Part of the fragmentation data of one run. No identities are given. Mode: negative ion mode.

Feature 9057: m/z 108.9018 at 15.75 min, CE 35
50.6801(93)  55.5444(88)
60.1500(82)  86.0426(98)
97.1142(95)  98.0857(100)

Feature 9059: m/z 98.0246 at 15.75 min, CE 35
55.3879(100)  60.4312(82)
64.6648(97)  68.2580(86)
69.1940(80)  87.7291(84)

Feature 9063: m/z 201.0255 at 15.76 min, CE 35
59.0135(100)  62.9292(9)
157.1552(10)  168.9134(9)

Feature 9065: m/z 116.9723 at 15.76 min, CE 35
59.0133(100)  67.7763(21)
70.4524(25)  72.2237(26)
73.0290(37)  73.8209(29)
77.0608(28)  99.1435(28)

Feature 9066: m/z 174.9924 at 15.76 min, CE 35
59.0135(100)  65.9824(14)
89.9848(16)  104.0743(16)

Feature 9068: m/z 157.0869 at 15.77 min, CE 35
59.0135(100)

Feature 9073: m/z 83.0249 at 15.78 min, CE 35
53.6116(89)  54.7640(79)
69.1277(89)  83.0245(100)

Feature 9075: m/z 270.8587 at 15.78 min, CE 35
56.0389(93)  129.9520(87)
153.9126(79)  155.1820(100)
235.0653(96)

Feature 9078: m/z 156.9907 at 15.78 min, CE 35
59.0135(100)

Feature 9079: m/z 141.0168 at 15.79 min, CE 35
59.0135(100)

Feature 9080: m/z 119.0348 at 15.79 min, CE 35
59.0135(100)

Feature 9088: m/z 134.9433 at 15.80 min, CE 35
59.0134(100)  79.9432(100)

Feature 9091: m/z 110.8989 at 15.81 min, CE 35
71.8318(79)  74.9982(100)
91.2439(83)

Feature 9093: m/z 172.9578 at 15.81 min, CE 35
86.5661(41)  91.1327(38)
96.0001(41)  138.6764(41)
149.9911(50)  154.9469(100)

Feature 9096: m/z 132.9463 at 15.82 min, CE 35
52.5081(15)  59.0135(100)
71.0136(18)  73.8634(17)
110.3163(18)  122.1552(15)

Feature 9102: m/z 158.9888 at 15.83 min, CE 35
59.0135(100)  61.0176(5)
79.8780(2)  82.1121(2)
89.0362(1)  92.0495(1)
97.0656(2)  108.9804(2)

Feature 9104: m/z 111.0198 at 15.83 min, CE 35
54.9100(56)  72.0068(70)
87.0876(64)  103.8722(55)
111.0196(100)

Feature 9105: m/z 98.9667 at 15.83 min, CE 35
50.1297(20)  53.5196(20)
55.3056(19)  55.5300(20)
59.0135(43)  60.9928(100)
73.3607(19)  74.1297(19)
75.8307(18)  82.8830(22)
89.6903(23)  91.1859(19)
96.7856(20)

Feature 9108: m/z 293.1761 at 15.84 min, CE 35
78.9587(19)  84.9457(17)
117.8457(19)  220.1463(43)
221.1540(100)  236.1054(62)

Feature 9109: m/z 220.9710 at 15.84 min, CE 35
59.0134(100)  71.9437(42)
102.0981(43)

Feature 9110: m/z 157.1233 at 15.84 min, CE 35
59.0135(100)

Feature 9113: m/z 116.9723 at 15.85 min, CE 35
59.0134(100)  59.8888(31)
62.9317(30)  66.9490(32)
73.0289(56)  89.9178(32)

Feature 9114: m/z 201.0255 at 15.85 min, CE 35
59.0135(100)  82.6819(11)
84.6719(10)  87.4068(10)
89.5340(10)  94.2904(9)
97.3206(9)  109.4557(9)
115.4412(10)  152.6497(10)
164.0029(9)  173.5536(22)

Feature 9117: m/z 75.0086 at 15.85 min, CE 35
55.0741(72)  75.0084(100)

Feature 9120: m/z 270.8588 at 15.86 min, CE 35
59.0134(86)  60.4068(100)
61.1419(88)  63.1555(80)
84.5612(79)  89.4086(93)
89.7843(88)  112.8463(84)
115.6553(98)  199.2236(82)
245.6321(93)  249.6469(94)

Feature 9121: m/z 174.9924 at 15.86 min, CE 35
59.0135(100)  65.0943(18)
68.0084(18)  70.0799(16)

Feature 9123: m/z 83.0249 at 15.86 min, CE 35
53.1753(69)  83.0245(100)

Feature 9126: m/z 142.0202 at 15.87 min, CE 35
59.0135(100)  60.0168(25)
65.1978(5)  73.5243(5)
77.9123(6)  85.8420(6)
93.5460(6)  108.7823(5)

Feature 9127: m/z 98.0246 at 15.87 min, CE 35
50.7138(61)  60.9927(100)
72.4734(65)  78.0411(55)
81.1801(59)  83.5873(63)
92.6669(59)  93.5555(71)
93.7515(74)

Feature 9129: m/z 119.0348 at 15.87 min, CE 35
59.0135(100)

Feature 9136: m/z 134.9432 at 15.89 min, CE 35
52.9351(49)  59.0134(100)
108.0810(49)

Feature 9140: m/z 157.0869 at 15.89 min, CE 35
59.0135(100)

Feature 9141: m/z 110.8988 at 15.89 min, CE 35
64.0698(80)  68.8352(100)
87.8405(84)  96.6353(82)
109.1828(73)

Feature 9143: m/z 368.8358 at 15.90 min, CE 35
81.9197(59)  109.0188(61)
132.9456(100)  149.9887(92)
150.0013(74)  177.0069(72)
235.9374(74)

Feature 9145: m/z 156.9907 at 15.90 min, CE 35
59.0135(100)

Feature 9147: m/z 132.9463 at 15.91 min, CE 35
50.3929(15)  54.2213(14)
59.0135(100)  63.7730(14)
64.9420(15)  67.1086(15)
75.1061(15)  83.4904(17)
89.1757(16)  109.7150(14)

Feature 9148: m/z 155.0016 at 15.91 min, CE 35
59.0135(100)  76.9695(2)

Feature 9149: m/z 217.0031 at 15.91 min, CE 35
59.0135(100)  122.9503(5)
132.9811(6)  174.9921(23)
217.0032(6)

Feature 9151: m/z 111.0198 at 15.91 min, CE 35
57.8643(52)  61.3203(49)
63.1213(67)  68.5046(56)
80.7205(56)  81.6813(64)
82.5677(53)  86.4425(50)
87.6715(58)  111.0193(100)

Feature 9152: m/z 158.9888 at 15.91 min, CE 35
59.0135(100)  60.0167(5)
60.0183(2)  61.0176(7)
69.9226(2)  76.0300(2)
113.9885(2)  152.0303(2)

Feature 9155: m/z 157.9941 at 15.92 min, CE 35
59.0135(100)  60.0169(28)
75.8925(2)  81.9577(2)
97.9215(2)  142.8791(2)

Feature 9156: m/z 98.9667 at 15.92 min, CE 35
59.0135(64)  59.4939(25)
60.9926(100)  73.2896(30)
94.2496(24)

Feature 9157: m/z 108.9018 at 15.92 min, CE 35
50.5557(96)  50.8878(91)
53.9312(86)  64.4718(77)
65.6465(75)  69.2642(100)
82.6906(80)  83.3820(90)
89.4203(78)  97.5054(96)

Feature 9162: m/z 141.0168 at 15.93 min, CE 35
59.0135(100)

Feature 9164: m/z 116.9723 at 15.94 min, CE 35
59.0134(100)  70.9828(29)
98.1134(31)

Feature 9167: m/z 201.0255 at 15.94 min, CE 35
56.8260(10)  59.0135(100)
60.2614(10)  62.7085(9)
67.6879(12)  68.7176(9)
77.8166(9)  93.8453(10)
95.8349(10)  120.2070(10)
145.6738(11)  147.6935(10)
153.7311(12)  155.3104(10)
163.7045(9)  173.5546(33)

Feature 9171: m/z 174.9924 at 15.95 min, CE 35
59.0135(100)  73.9771(22)
108.9096(20)  122.0531(18)
147.1763(22)  173.0271(20)

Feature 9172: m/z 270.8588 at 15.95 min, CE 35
59.0134(100)  62.9402(40)
109.8775(39)  130.9917(43)
164.1112(48)  240.8360(48)

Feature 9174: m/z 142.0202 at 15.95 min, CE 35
55.0240(6)  59.0135(100)
60.0167(18)  101.9803(5)

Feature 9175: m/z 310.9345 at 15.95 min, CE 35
52.0721(31)  59.0133(100)
78.9252(33)  183.0119(64)

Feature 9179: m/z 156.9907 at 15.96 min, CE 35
59.0135(100)

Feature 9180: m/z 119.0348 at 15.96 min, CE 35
59.0135(100)

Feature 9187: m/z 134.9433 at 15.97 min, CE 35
59.0134(100)  59.0536(45)
84.0929(55)  97.0856(48)

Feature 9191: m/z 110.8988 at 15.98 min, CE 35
54.7390(88)  55.5265(100)
65.4108(93)  68.0631(86)

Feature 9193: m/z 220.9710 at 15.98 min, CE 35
59.0134(100)  62.0484(39)
67.9669(43)  69.9759(43)
97.8877(40)  100.0726(40)
107.9042(43)  142.0468(49)
194.2275(40)

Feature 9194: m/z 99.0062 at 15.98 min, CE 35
53.2086(26)  55.1376(22)
59.0135(53)  60.9926(100)
64.3534(24)  82.7824(21)
84.1487(26)

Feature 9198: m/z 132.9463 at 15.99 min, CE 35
59.0135(100)  72.0062(14)
93.1031(11)  95.8624(11)
111.0043(11)

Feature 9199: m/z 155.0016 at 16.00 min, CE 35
59.0135(100)  76.9695(2)

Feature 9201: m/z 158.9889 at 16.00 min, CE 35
59.0135(100)  60.0169(4)
61.0176(5)  63.0247(2)
80.0217(2)  91.9866(2)
133.8808(2)

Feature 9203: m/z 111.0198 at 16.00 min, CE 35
54.3823(81)  63.9857(87)
89.4623(96)  94.3272(78)
106.3078(100)

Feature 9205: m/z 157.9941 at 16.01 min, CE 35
59.0135(100)  60.0169(26)
78.0290(2)  86.8759(2)
94.0526(2)  105.9066(2)

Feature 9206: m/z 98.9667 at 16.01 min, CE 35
55.1855(29)  59.0134(47)
60.9927(100)  67.3684(26)
76.5004(31)

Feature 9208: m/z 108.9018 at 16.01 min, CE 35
50.9232(94)  56.0835(100)
70.3769(92)  87.7099(93)

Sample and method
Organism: Vibrio cholerae
Acquired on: Thermo Fusion Orbitrap
Method: hilic neg
Strain: N16961 background
Material: bacterial cells
Run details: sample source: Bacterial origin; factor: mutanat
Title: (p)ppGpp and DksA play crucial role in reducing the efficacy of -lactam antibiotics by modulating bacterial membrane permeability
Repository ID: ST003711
